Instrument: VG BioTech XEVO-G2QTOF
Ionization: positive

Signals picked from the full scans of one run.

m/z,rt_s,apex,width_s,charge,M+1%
437.266,489,2.2e3,6,1,21
435.253,490,2.8e3,5,1,32
453.263,491,2.9e3,6,1,27
283.168,491,2.2e3,5,-,-
491.221,491,1.6e3,5,1,17
486.281,491,1.6e3,5,-,-
265.158,491,1.4e3,7,1,17
498.318,491,9.5e2,10,1,27
325.237,493,9.6e3,5,1,16
233.189,493,3.8e3,5,-,-
470.287,493,1.5e3,8,1,28
215.179,493,1.5e3,5,-,-
487.285,493,8.4e2,5,-,-
307.225,494,1.3e3,6,-,-
498.326,495,9.0e2,4,-,-
353.268,503,1.1e4,4,1,21
367.151,503,1.9e3,4,2,40
335.258,503,1.6e3,4,-,-
261.221,504,2.9e3,5,-,-
715.328,504,1.7e3,4,1,40
694.399,504,1.3e3,5,-,-
659.366,504,1.2e3,5,1,39
368.147,504,1.1e3,4,2,31
476.277,510,6.9e3,4,1,22
335.256,510,9.8e2,4,-,-
518.325,512,4.3e4,4,1,30
498.323,512,1.1e3,7,-,-
492.275,513,1.0e3,4,-,-
469.257,520,1.1e3,6,-,-
337.274,545,2.3e3,5,1,23
478.293,545,1.6e4,5,1,26
520.340,549,7.3e4,5,1,29
412.206,549,9.3e2,4,-,-
452.241,549,1.1e3,4,-,-
353.268,552,1.7e4,5,1,25
553.278,552,4.5e3,5,1,25
261.221,552,3.9e3,8,1,21
497.310,552,3.0e3,7,1,19
335.258,552,2.8e3,5,-,-
532.347,552,1.5e3,5,1,37
243.211,552,1.1e3,5,-,-
543.281,553,1.3e3,5,2,68
521.338,559,1.2e3,3,-,-
520.339,560,4.5e3,4,1,32
353.268,562,1.0e3,3,-,-
522.356,594,4.4e3,5,1,30
657.221,602,8.3e2,4,-,-
112.017,606,1.9e3,15,-,-
149.022,607,8.6e2,4,-,-
623.251,624,8.6e2,4,1,54
457.366,634,8.8e2,5,-,-
475.379,635,1.4e3,3,1,31
538.447,635,9.8e2,3,-,-
623.251,636,1.6e3,4,1,40
111.020,644,4.3e3,86,-,-
184.985,644,9.0e2,11,1,11
607.256,649,1.5e4,5,1,41
606.248,649,3.4e3,6,-,-
637.266,649,3.3e3,7,1,41
636.261,650,1.6e3,6,-,-
280.265,652,9.3e2,3,-,-
267.268,655,4.0e3,9,-,-
279.232,655,3.0e3,3,-,-
623.287,655,9.5e2,4,-,-
493.393,657,1.7e3,7,-,-
475.378,658,9.8e3,5,-,-
531.345,658,5.2e3,5,1,23
431.315,658,3.7e3,6,-,-
283.263,658,3.2e3,11,1,19
457.367,658,3.0e3,7,1,35
669.292,659,8.4e2,4,-,-
513.334,660,3.8e3,7,-,-
492.404,660,1.7e3,4,-,-
654.264,660,1.0e3,15,-,-
637.266,661,4.4e4,6,1,40
636.259,661,5.0e3,8,-,-
793.242,661,1.9e3,7,-,-
281.247,661,8.5e2,11,-,-
653.299,662,3.3e3,12,1,42
338.341,662,3.1e3,6,-,-
625.267,664,4.9e3,6,1,32
256.262,664,2.5e3,8,-,-
101.070,664,1.4e3,28,-,-
668.282,664,8.4e2,5,-,-
621.271,666,1.8e5,4,1,39
1242.537,666,2.1e4,4,1,40
620.264,666,5.4e3,7,-,-
669.257,666,1.3e3,7,-,-
609.271,667,7.5e4,6,1,40
651.282,667,5.0e3,6,-,-
282.278,667,4.4e3,8,-,-
608.262,667,4.3e3,8,-,-
624.279,667,2.9e3,7,-,-
1231.528,667,1.2e3,4,-,-
659.226,667,1.1e3,6,-,-
273.130,670,9.0e2,20,-,-
623.286,672,9.8e4,6,1,40
593.275,672,7.1e4,6,-,-
592.267,672,3.3e3,10,-,-
591.258,672,2.4e3,7,-,-
